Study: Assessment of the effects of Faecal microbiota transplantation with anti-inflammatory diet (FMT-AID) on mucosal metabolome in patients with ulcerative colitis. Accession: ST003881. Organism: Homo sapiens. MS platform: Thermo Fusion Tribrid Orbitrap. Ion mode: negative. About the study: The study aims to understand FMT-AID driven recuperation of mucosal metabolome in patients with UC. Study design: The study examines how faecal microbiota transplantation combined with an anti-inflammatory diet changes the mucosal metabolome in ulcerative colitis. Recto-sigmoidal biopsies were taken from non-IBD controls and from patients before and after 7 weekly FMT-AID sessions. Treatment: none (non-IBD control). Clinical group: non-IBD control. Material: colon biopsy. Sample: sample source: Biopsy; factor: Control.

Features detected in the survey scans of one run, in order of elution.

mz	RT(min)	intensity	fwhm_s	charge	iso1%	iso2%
320.0727	4.24	8.2e4	7	-	-	-
472.2533	4.24	6.4e4	12	-	-	-
275.8800	4.24	5.0e4	19	-	-	-
352.8542	4.24	3.6e4	21	-	-	-
353.8965	4.24	3.5e4	17	-	-	-
137.0355	4.24	2.8e4	9	-	-	-
186.9294	4.24	2.7e4	23	-	-	-
219.8455	4.24	2.4e4	16	-	-	-
387.1892	4.24	2.3e4	15	-	-	-
299.9196	4.24	2.1e4	19	-	-	-
384.0331	4.24	2.1e4	68	-	-	-
280.8258	4.24	1.8e4	14	-	-	-
524.9399	4.24	1.7e4	17	-	-	-
285.9089	4.27	2.0e5	21	-	-	-
225.8974	4.27	1.4e5	19	-	-	-
242.9437	4.27	9.8e4	21	-	-	-
258.9162	4.27	7.6e4	21	-	-	-
361.1735	4.27	7.5e4	10	-	-	-
192.9288	4.27	7.4e4	21	-	-	-
414.0438	4.27	5.9e4	23	-	-	-
197.9024	4.27	5.4e4	19	-	-	-
371.9016	4.27	4.7e4	19	-	-	-
265.1196	4.27	4.6e4	10	-	-	-
667.0934	4.27	4.5e4	19	-	-	-
171.9469	4.27	4.3e4	21	-	-	-
163.8973	4.27	4.2e4	19	-	-	-
363.0353	4.27	4.1e4	24	-	-	-
119.9075	4.27	3.7e4	19	-	-	-
591.1802	4.27	3.5e4	7	-	-	-
363.0547	4.27	3.3e4	26	-	-	-
488.2007	4.27	3.3e4	9	-	-	-
135.9019	4.27	3.2e4	22	-	-	-
265.8513	4.27	2.8e4	16	-	-	-
399.1504	4.27	2.5e4	9	-	-	-
325.8625	4.27	2.4e4	17	-	-	-
136.9097	4.27	2.4e4	19	-	-	-
275.9189	4.27	2.4e4	16	-	-	-
211.9180	4.27	2.3e4	12	-	-	-
282.0362	4.27	2.1e4	19	-	-	-
278.8287	4.27	2.0e4	16	-	-	-
267.8483	4.27	1.9e4	14	-	-	-
232.9445	4.27	1.8e4	36	-	-	-
221.9469	4.30	2.9e5	21	-	-	-
239.9032	4.30	2.8e5	21	-	-	-
146.9385	4.30	2.3e5	22	-	-	-
173.9262	4.30	2.2e5	22	-	-	-
214.0485	4.30	1.6e5	126	-	-	-
158.9785	4.30	1.5e5	21	1	11	12
303.9139	4.30	7.4e4	19	-	-	-
248.9607	4.30	7.0e4	19	-	-	-
229.8744	4.30	6.2e4	19	-	-	-
231.0446	4.30	6.2e4	7	-	-	-
335.8914	4.30	5.8e4	19	-	-	-
180.8996	4.30	5.2e4	19	-	-	-
164.9272	4.30	5.1e4	21	-	-	-
433.1235	4.30	5.0e4	9	-	-	-
157.0118	4.30	4.9e4	21	-	-	-
101.9411	4.30	4.7e4	19	-	-	-
227.8945	4.30	4.6e4	21	-	-	-
261.8514	4.30	4.5e4	21	-	-	-
326.9038	4.30	4.5e4	17	-	-	-
241.8922	4.30	4.3e4	21	-	-	-
391.0164	4.30	4.3e4	50	-	-	-
307.8564	4.30	4.1e4	21	-	-	-
215.8685	4.30	3.5e4	14	-	-	-
307.8909	4.30	3.4e4	19	-	-	-
614.3529	4.30	3.1e4	7	-	-	-
316.9483	4.30	3.1e4	19	-	-	-
277.1196	4.30	2.8e4	9	-	-	-
177.9570	4.30	2.7e4	19	-	-	-
116.9307	4.30	2.7e4	22	-	-	-
310.9314	4.30	2.6e4	17	-	-	-
207.9188	4.30	2.2e4	19	-	-	-
217.8656	4.30	2.1e4	16	-	-	-
446.1901	4.30	2.0e4	9	-	-	-
211.0013	4.30	2.0e4	22	-	-	-
189.9316	4.30	1.9e4	19	-	-	-
201.9062	4.30	1.9e4	19	-	-	-
157.8721	4.30	1.8e4	10	-	-	-
154.9281	4.30	1.8e4	19	-	-	-
375.8785	4.30	1.7e4	10	-	-	-
279.0988	4.33	1.3e5	9	-	-	-
329.1833	4.33	9.7e4	12	1	12	-
164.9569	4.33	9.0e4	22	-	-	-
180.9731	4.33	7.3e4	21	-	-	-
115.0400	4.33	5.4e4	429	-	-	-
116.9300	4.33	4.9e4	19	-	-	-
164.9474	4.33	4.8e4	24	-	-	-
340.1518	4.33	4.5e4	7	-	-	-
402.1999	4.33	4.4e4	12	-	-	-
463.2317	4.33	3.6e4	9	-	-	-
388.1844	4.33	2.0e4	12	-	-	-
138.9875	4.33	1.9e4	17	-	-	-
455.2265	4.33	1.9e4	9	-	-	-
486.2212	4.36	1.0e5	7	-	-	-
332.1467	4.36	2.3e4	21	-	-	-
89.0257	4.36	2.2e4	40	-	-	-
558.3263	4.36	1.8e4	9	-	-	-
365.1599	4.36	1.7e4	9	-	-	-
308.9942	4.39	2.5e5	14	-	-	-
354.9997	4.39	1.4e5	14	-	-	-
538.0533	4.39	2.9e4	9	-	-	-
392.1792	4.39	2.9e4	9	-	-	-
403.1473	4.39	2.3e4	9	-	-	-
318.1495	4.39	2.2e4	9	-	-	-
509.2003	4.39	2.0e4	9	-	-	-
428.0678	4.41	2.4e5	9	-	-	-
593.1472	4.41	2.3e5	9	1	33	-
429.0760	4.41	2.2e5	9	1	21	51
277.0863	4.41	1.9e5	9	-	-	-
294.0297	4.41	1.7e5	10	1	11	-
300.0465	4.41	1.6e5	9	1	14	-
712.2209	4.41	1.4e5	5	-	-	-
147.0449	4.41	1.2e5	9	-	-	-
248.0330	4.41	1.1e5	7	-	-	-
351.0053	4.41	1.1e5	9	-	-	-
246.9941	4.41	1.0e5	10	-	-	-
299.9732	4.41	7.8e4	10	-	-	-
243.0622	4.41	7.2e4	7	-	-	-
215.0326	4.41	6.6e4	5	-	-	-
497.0635	4.41	5.7e4	9	-	-	-
278.0520	4.41	5.1e4	10	-	-	-
249.0492	4.41	5.0e4	9	-	-	-
151.0259	4.41	4.5e4	10	-	-	-
433.0715	4.41	4.4e4	9	-	-	-
306.0580	4.41	3.9e4	10	-	-	-
289.0678	4.41	3.9e4	7	-	-	-
547.1417	4.41	3.9e4	5	-	-	-
446.2259	4.41	3.7e4	7	-	-	-
368.0341	4.41	3.7e4	10	-	-	-
419.0473	4.41	3.4e4	7	-	-	-
362.0172	4.41	3.4e4	10	-	-	-
445.1201	4.41	3.4e4	9	-	-	-
418.0392	4.41	3.2e4	12	-	-	-
222.0302	4.41	3.0e4	9	-	-	-
289.9444	4.41	2.9e4	9	-	-	-
413.1034	4.41	2.7e4	7	-	-	-
472.0782	4.41	2.7e4	9	-	-	-
496.0555	4.41	2.7e4	9	-	-	-
263.9968	4.41	2.7e4	9	-	-	-
226.0649	4.41	2.6e4	29	-	-	-
419.1204	4.41	2.6e4	7	-	-	-
358.0188	4.41	2.2e4	23	-	-	-
499.0634	4.41	2.2e4	9	-	-	-
301.9699	4.41	2.2e4	9	-	-	-
464.0445	4.41	2.1e4	9	-	-	-
291.9413	4.41	2.0e4	9	-	-	-
471.2214	4.41	1.9e4	9	-	-	-
308.0067	4.41	1.9e4	9	-	-	-
272.1252	4.44	1.3e5	7	-	-	-
245.1142	4.44	1.2e5	7	-	-	-
217.1192	4.44	9.1e4	12	-	-	-
335.1210	4.44	4.0e4	7	-	-	-
542.0608	4.44	3.8e4	10	-	-	-
180.0664	4.44	3.5e4	7	-	-	-
164.0756	4.44	3.1e4	7	-	-	-
480.0299	4.44	2.8e4	9	-	-	-
213.1243	4.44	2.4e4	22	-	-	-
270.1460	4.44	2.2e4	9	-	-	-
477.1774	4.44	2.2e4	9	-	-	-
395.1574	4.44	2.1e4	9	-	-	-
319.0155	4.44	1.9e4	10	-	-	-
244.1302	4.47	3.7e4	14	-	-	-
205.0354	4.47	1.9e4	52	-	-	-
418.1945	4.50	1.6e5	10	1	14	-
623.2435	4.53	1.3e5	7	1	28	-
300.1816	4.53	6.7e4	7	-	-	-
436.1397	4.53	5.1e4	7	-	-	-
460.1076	4.53	3.5e4	28	-	-	-
337.0890	4.53	3.1e4	7	-	-	-
376.1185	4.53	2.7e4	7	-	-	-
414.1996	4.53	2.0e4	14	-	-	-
357.1780	4.53	1.9e4	10	-	-	-
389.1683	4.53	1.9e4	26	-	-	-
442.3036	4.53	1.9e4	9	-	-	-
274.0932	4.56	1.6e5	7	-	-	-
656.3266	4.56	6.3e4	7	-	-	-
399.1516	4.56	3.4e4	9	-	-	-
426.0691	4.56	3.0e4	17	-	-	-
655.3075	4.56	2.2e4	9	-	-	-
306.1381	4.59	5.9e4	9	-	-	-
409.1367	4.59	1.9e4	7	-	-	-
587.1261	4.62	2.5e5	7	1	20	-
402.1995	4.62	1.6e5	10	1	17	-
301.1517	4.62	7.6e4	10	-	-	-
437.5827	4.62	6.6e4	9	2	27	-
470.2259	4.62	5.4e4	7	-	-	-
584.3054	4.62	4.6e4	7	-	-	-
302.1180	4.62	2.9e4	10	-	-	-
462.2209	4.62	2.7e4	9	-	-	-
562.7136	4.62	2.5e4	7	-	-	-
671.3743	4.62	2.2e4	7	-	-	-
613.2957	4.65	4.1e4	14	-	-	-
258.1460	4.65	2.5e4	19	-	-	-
650.3163	4.65	1.9e4	7	-	-	-
366.1307	4.67	1.0e5	7	-	-	-
626.2434	4.67	5.7e4	7	-	-	-
414.2724	4.67	5.4e4	12	1	22	-
502.2269	4.67	4.8e4	9	-	-	-
327.1674	4.67	4.3e4	9	-	-	-
